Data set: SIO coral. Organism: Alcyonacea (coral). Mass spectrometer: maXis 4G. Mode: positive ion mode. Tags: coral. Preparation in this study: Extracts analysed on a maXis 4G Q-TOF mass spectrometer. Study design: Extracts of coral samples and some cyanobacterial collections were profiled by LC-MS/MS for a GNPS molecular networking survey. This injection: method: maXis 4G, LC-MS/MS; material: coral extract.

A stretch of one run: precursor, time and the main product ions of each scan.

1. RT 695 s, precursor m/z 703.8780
703.8759	100
591.6931	38
479.5088	27
592.6966	17
480.5128	9
517.5808	9
135.1479	9
329.3346	9
367.3273	8
286.2893	8
181.1395	7
575.8171	6
461.4961	6
648.7969	6
205.2572	6
322.3361	5
593.6984	5
253.2062	4
700.0734	4
591.6171	4
359.4003	3
535.6030	3

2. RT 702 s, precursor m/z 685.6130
685.6127	100
496.3972	4
609.5475	3
665.6371	3
261.2336	3
440.3226	3
664.6367	3
203.1823	3
497.3959	2
487.4476	2
608.5459	2
495.3987	2
498.4011	2
666.6265	2
417.3526	2
553.4794	2
287.7614	2
618.5857	2
671.6200	2
409.3867	1
497.5786	1
683.2995	1
175.1817	1
345.8158	1
441.3211	1

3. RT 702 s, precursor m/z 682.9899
663.6249	100
664.6260	56
551.4717	54
607.5482	37
495.3915	36
552.4753	29
496.3930	18
608.5518	17
665.6364	15
439.3133	9
117.1208	9
553.4757	8
609.5553	6
497.3998	6
551.3713	5
175.1846	4
666.6354	4
417.3585	4

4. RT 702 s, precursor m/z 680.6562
663.6259	100
495.3932	89
664.6274	45
439.3163	43
551.4701	34
496.3976	31
607.5498	19
665.6334	17
552.4796	16
440.3206	15
497.4057	12
608.5537	7
383.2358	6
609.5561	5
677.5490	5
233.2335	5

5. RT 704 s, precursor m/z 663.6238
495.3909	100
439.3111	75
663.6246	54
383.2386	47
496.3949	44
608.5522	31
607.5455	31
440.3188	23
551.4673	20
384.2406	14
327.1638	11
495.3121	10
363.2660	9
552.4619	9
285.2828	7
335.3655	7
115.1054	7
383.1661	7
497.4013	7
441.3160	6
252.1102	5
385.2370	5
251.1124	5

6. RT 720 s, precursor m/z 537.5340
282.2773	100
537.5334	36
283.2800	33
281.2960	20
299.3018	15
240.2657	6
535.2668	6
310.3150	5
173.1298	5
254.2449	5

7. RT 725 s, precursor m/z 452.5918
228.2867	100
200.2475	53
256.3238	52
102.1165	28
103.1209	19
147.0158	19
229.2926	16
